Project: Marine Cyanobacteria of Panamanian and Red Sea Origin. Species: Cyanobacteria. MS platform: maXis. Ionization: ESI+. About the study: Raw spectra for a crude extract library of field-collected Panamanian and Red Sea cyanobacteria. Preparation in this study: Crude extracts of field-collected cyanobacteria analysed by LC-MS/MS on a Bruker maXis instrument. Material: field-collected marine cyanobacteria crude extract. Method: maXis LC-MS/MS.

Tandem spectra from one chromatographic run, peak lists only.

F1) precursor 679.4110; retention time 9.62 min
strong (>30%): 623.4462 679.4155
medium (5-30%): 180.0808 212.1071 243.1669 467.2957 491.2597 527.3207 593.4387 624.4525 651.4915 652.4883 653.4835 677.4285
weak (<5%): 117.0672 209.1312 213.1233 238.1292 285.1892 312.1499 369.1815 392.8000 405.2837 421.2616 467.3503 468.3148 594.4445 604.3842 622.3880 625.4358 628.4473 676.4564

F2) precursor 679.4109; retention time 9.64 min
strong (>30%): 623.4480 679.4184
medium (5-30%): 187.1413 323.1917 337.1783 376.3162 378.1578 421.2563 468.2976 500.3088 527.3111 593.4419 594.4486 603.3790 624.4500 625.4559 667.6736
weak (<5%): 111.0794 137.0955 155.1028 169.1269 173.1248 238.1228 267.1308 273.1711 371.2635 375.1531 401.2172 423.2755 469.2924 503.3380 595.4650 604.3734 616.3819 621.3911 651.4816

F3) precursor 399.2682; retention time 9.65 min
strong (>30%): 153.0543 227.1285
medium (5-30%): 125.0611 135.0452 154.0561 155.0591 171.0645 173.0976 283.1955
weak (<5%): 152.8598 171.1374 298.0092 339.2480 365.3088 397.3124

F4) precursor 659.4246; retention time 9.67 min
strong (>30%): 109.1014 213.1274 261.1608 267.1228 323.1821 489.2434 545.3134 581.3992 641.4173 659.4265
medium (5-30%): 145.0984 147.0795 149.0597 149.0947 158.1017 159.0764 161.0919 163.1105 171.1155 173.0954 173.1309 181.1001 183.1166 185.1338 199.1486 225.1253 259.1469 265.1972 324.1861 356.2518 415.1718 429.2779 468.2974 527.2967 546.3173 582.4002

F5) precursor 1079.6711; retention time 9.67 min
strong (>30%): 421.2566 422.2583
medium (5-30%): 423.2641
weak (<5%): 171.0683 421.3174 680.4312 681.4158

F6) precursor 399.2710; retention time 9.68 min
strong (>30%): 153.0551 171.0641 227.1261
medium (5-30%): 107.0501 126.0649 135.0437 147.0588 154.0546 173.0961 186.1143 191.1097 228.1298 283.1870 284.1938 339.2534 369.1978 379.2970 383.3319 397.3033
weak (<5%): 125.0604 165.1637 209.1201 327.2229

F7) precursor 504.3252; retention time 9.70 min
strong (>30%): 179.0706 197.0822 392.2085 501.3648 504.3322
medium (5-30%): 133.0626 157.1057 177.0880 206.1134 224.0683 253.1436 319.0780 335.2734 395.2785 466.3585 502.3316

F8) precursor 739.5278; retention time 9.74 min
strong (>30%): 739.5336
medium (5-30%): 681.4907 709.5236
weak (<5%): 154.0597 158.1097 211.1197 223.1200 236.1413 251.0799 266.1814 292.2079 375.7368 421.2562 421.2929 422.2660 651.4846 652.5012 653.4839 679.4188 680.8839 682.4948 683.4963 708.4496 708.5009 710.5208 711.5258 736.4100 737.3920 737.6168

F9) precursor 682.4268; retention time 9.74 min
strong (>30%): 623.4522 679.4201 682.4326
medium (5-30%): 624.4501 625.4484 680.4240
weak (<5%): 111.0786 131.0829 137.0960 145.1012 164.1202 169.1292 171.1143 175.1431 179.1320 181.1091 183.1157 197.1418 213.1206 221.1542 231.1733 263.1988 397.2990 429.3195 461.3322 467.3416 493.3662 591.4258 593.4386 594.4396 651.4036 678.1259

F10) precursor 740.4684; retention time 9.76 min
strong (>30%): 681.4910 740.4739
medium (5-30%): 651.4778 652.4802 682.4948 683.5008 709.5254
weak (<5%): 421.2600 679.4138 710.4877 710.5277

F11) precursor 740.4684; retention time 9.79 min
strong (>30%): 681.4907 740.4732
medium (5-30%): 651.4797 652.4861 682.4941 683.4971
weak (<5%): 710.5184

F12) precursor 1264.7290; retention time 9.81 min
strong (>30%): 1264.7367
medium (5-30%): 491.2935 522.3190 528.0952 740.4903 1179.7020 1180.6874 1181.7076

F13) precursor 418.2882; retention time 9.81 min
strong (>30%): 125.0599 153.0543 171.0661 227.1292 418.2898
medium (5-30%): 107.0465 119.1496 135.0429 172.0717 215.0921 228.1346 309.1347 339.2476 361.2335

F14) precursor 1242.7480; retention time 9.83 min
strong (>30%): 183.1007 266.1389 298.1622 393.2379 522.3177 523.3188
medium (5-30%): 126.0534 184.1079 199.1478 267.1431 296.1994 299.1656 308.1961 309.2001 362.0431 390.2399 394.2439 425.2651 427.2750 490.1269 490.2889 491.3029 524.3227 605.3593 671.4046 703.4344 704.4419 721.4600 818.4966 945.6003 946.6096 946.6830 947.6132 1242.7603
weak (<5%): 441.3008 606.3613

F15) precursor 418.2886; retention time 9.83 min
strong (>30%): 418.2947
medium (5-30%): 77.0542 109.1024 125.0596 153.0529 171.0659 172.0718 227.1281 228.1357 416.2760

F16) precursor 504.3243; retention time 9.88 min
strong (>30%): 504.3283
medium (5-30%): 163.1109 190.1222 236.1276 237.1313 254.1357 332.1836 335.2204 388.2484 444.3073 502.3148
weak (<5%): 51.9400 116.9713 162.1286 197.0848 206.1164 218.1084 219.1195 234.1089 249.1158 305.1676 390.1888 392.1961 437.2799 470.2712 501.3328

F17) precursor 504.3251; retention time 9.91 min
strong (>30%): 504.3303
medium (5-30%): 122.0676 179.0721 181.1204 190.1224 206.7793 208.1368 218.1186 236.1286 254.1369 335.1852 390.1863 444.2907 501.3464 502.3108
weak (<5%): 206.1140 248.0941 332.1818 391.1919 501.3834

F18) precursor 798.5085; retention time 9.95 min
strong (>30%): 739.5296 798.5132
medium (5-30%): 159.0962 184.0722 276.1926 418.2881 604.2733 696.3672 704.2090 709.5178 740.5334 741.5286 795.5277

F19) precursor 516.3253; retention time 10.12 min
strong (>30%): 516.3297
medium (5-30%): 202.1220 248.1258 249.1331 344.1830 456.3123
weak (<5%): 107.0856 119.0448 124.1064 145.1067 147.1139 174.1289 175.1121 193.1187 195.0726 203.1098 204.1055 213.0818 220.0953 220.1360 221.1151 230.1133 231.0850 239.2487 257.2434 266.1375 275.1709 301.7526 304.1524 305.2207 326.7118 404.2002 405.2108 430.2907 458.3191 514.3450

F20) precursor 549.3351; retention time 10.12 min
strong (>30%): 549.3409
medium (5-30%): 161.0586 190.1394 207.0626 217.1152 265.0544 276.1590 277.1588 304.1565 307.1019 371.1015 377.1965 434.2861 437.2141 460.2739 469.7562 489.3115 546.3646
weak (<5%): 189.1243 240.1413 258.1469 378.2147 439.2534

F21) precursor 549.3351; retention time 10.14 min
strong (>30%): 549.3387
medium (5-30%): 190.1210 207.0631 217.1241 225.0737 258.1470 276.1531 325.0827 377.1959 378.2173 546.3843
weak (<5%): 133.1064 176.1070 225.0403 245.1083 265.0618 269.1059 277.1591 295.1613 307.1001 322.1861 326.0898 331.2222 333.1236 336.1778 399.2109 538.0084 547.3809

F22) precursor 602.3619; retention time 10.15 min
strong (>30%): 602.3635
medium (5-30%): 105.0359 109.1002 119.0857 124.0753 135.1171 145.0735 147.0766 169.1045 185.1325 207.1141 209.1353 212.1502 218.1537 219.1374 228.1349 239.0839 246.1423 257.1834 261.7573 272.1454 274.1419 292.1548 325.2090 370.1982 371.2091 429.2729 430.2133 482.3161 486.2779 543.3490 599.4050 600.4152 600.4862
weak (<5%): 150.1234 208.1236

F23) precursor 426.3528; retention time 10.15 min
strong (>30%): 148.1093 222.1116 320.2944 338.3038 339.3064 362.3065 380.3157 381.3181 382.3145 426.3586
medium (5-30%): 121.1009 134.0949 143.0845 149.0979 166.1579 176.1048 194.1111 201.1779 204.1014 223.1166 237.1004 240.1174 241.1303 278.1781 279.1731 292.2958 303.2293 304.2969 321.2981 325.2780 334.3203 340.3093 363.3102 368.2463 380.3651 424.2063

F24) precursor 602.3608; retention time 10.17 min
strong (>30%): 602.3674
medium (5-30%): 107.0842 119.0824 124.9476 147.0780 148.0834 150.1292 157.0972 185.1378 186.0541 201.1261 224.0328 228.1390 229.1262 246.1470 247.1445 274.1435 275.1446 287.1303 292.1599 303.1826 370.1990 430.2249 430.3417 486.2764 491.2661 542.3309 542.3762 582.4028 599.4139 600.4210
weak (<5%): 109.1006 141.0745 184.1234 299.2049 344.2226

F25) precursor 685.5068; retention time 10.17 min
strong (>30%): 683.5070
medium (5-30%): 653.4976 654.4945 681.4188 682.4212 683.4171 685.5112

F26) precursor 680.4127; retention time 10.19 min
strong (>30%): 680.4177
medium (5-30%): 653.4965
weak (<5%): 137.0937 138.1023 155.1389 177.1653 207.1743 437.3386 438.3463 469.3736 501.3938 502.3977 621.4397 648.3870 650.4045 651.4102 651.4782 652.4065 654.5008

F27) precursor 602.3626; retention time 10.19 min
strong (>30%): 602.3652
medium (5-30%): 145.0625 173.1319 200.1402 219.1365 223.1467 228.0997 246.1489 247.1277 256.1343 274.1477 292.1508 370.2019 371.2024 389.2056 430.2170 430.2942 482.3222 542.3489 543.3493 600.4692
weak (<5%): 135.1150 143.0871 147.0827 173.0623 175.1479 185.8512 189.1682 216.1010 271.9720 275.1382 409.2922 429.2819 487.2844 544.3630 599.4085

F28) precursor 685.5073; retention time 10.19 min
strong (>30%): 683.5073
medium (5-30%): 653.4952 682.4223 685.5117

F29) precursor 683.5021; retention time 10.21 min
strong (>30%): 680.4166 683.5077
medium (5-30%): 653.4938 681.4198
weak (<5%): 650.4067 654.5008

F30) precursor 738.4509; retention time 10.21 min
strong (>30%): 738.4569
medium (5-30%): 256.1249 367.2609 368.7260 430.2887 431.2935 447.2299 463.3104 491.3312 562.4318 680.4160 691.7307 706.4244 708.4467 735.4899
weak (<5%): 571.3929 681.3975 709.4444 734.4880

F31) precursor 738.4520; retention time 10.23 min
strong (>30%): 738.4586
medium (5-30%): 571.3895 708.4462 709.4576
weak (<5%): 111.0819 133.1021 191.1786 230.0533 265.2023 383.2417 430.2927 465.3288 536.7366 567.3770 599.4106 649.4819 680.4130 681.4131 683.5083 684.4847 691.4065 707.4324 710.4471 711.4340 730.3382 735.4651 735.4968 736.4484

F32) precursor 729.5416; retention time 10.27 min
strong (>30%): 729.5466
medium (5-30%): 131.0861 163.1091 180.0852 189.1191 206.0997 210.0910 236.1130 279.1947 288.1899 290.1548 306.2087 316.1659 391.1865 429.2497 490.3283 524.3192 547.3172 556.3365 727.4602

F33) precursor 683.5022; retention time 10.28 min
strong (>30%): 683.5074
medium (5-30%): 653.4958 654.5004 680.4160 681.4195
weak (<5%): 650.4024 655.5000

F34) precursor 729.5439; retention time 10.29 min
strong (>30%): 524.3156 729.5475
medium (5-30%): 111.0798 135.0780 137.0956 137.1221 144.0451 157.1072 180.0795 195.1367 199.1449 204.0898 206.0995 210.0950 211.1089 232.1191 236.1157 238.1288 262.1199 290.1623 298.6823 308.1500 322.1786 342.1968 343.2526 352.1888 368.2043 391.2774 402.2314 404.2354 492.2922 525.3376 556.3340 559.3294 588.3733
weak (<5%): 557.3499

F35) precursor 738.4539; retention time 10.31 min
strong (>30%): 738.4593
medium (5-30%): 708.4458
weak (<5%): 679.4735 706.4346 707.4357 709.4520 710.4459

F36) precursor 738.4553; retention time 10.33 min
strong (>30%): 738.4612
weak (<5%): 679.4718 706.4333 708.4476 709.4534 710.4487 711.5364

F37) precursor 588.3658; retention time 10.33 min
strong (>30%): 111.0801 137.0965 169.1217 180.0844 206.0994
medium (5-30%): 105.0709 121.1005 131.0886 138.0372 144.0467 144.0791 147.0792 163.1110 170.0632 173.1191 181.0902 189.1253 204.0812 205.1514 210.0953 232.1152 233.1177 238.1264 258.1303 262.1244 263.1309 316.1771 378.2095 460.2634 461.2711 492.2951 493.3001 524.3198 525.3231 586.3788 588.3674

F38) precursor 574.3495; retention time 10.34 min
strong (>30%): 149.0227 159.0781 163.1075 203.0689 221.1268 351.0832 425.2574 435.7095 447.1437 465.1500 481.2169 515.2419 543.3347 572.3804 574.3443

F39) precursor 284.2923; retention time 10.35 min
strong (>30%): 284.2941
medium (5-30%): 143.1010 247.2397 265.2517
weak (<5%): 91.0626 93.0707 97.0612 102.0901 107.0798 109.0999 111.0786 115.0756 116.1085 131.1293 135.1152 149.1300 150.1359 153.1229 158.1483 171.1324 177.1656 186.1849 191.1824 195.1772 209.1890 223.1959 248.2434 255.2104 277.2551

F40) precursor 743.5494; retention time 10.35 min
strong (>30%): 739.4637 740.4617 741.5500
medium (5-30%): 711.5379 741.4656 743.5541
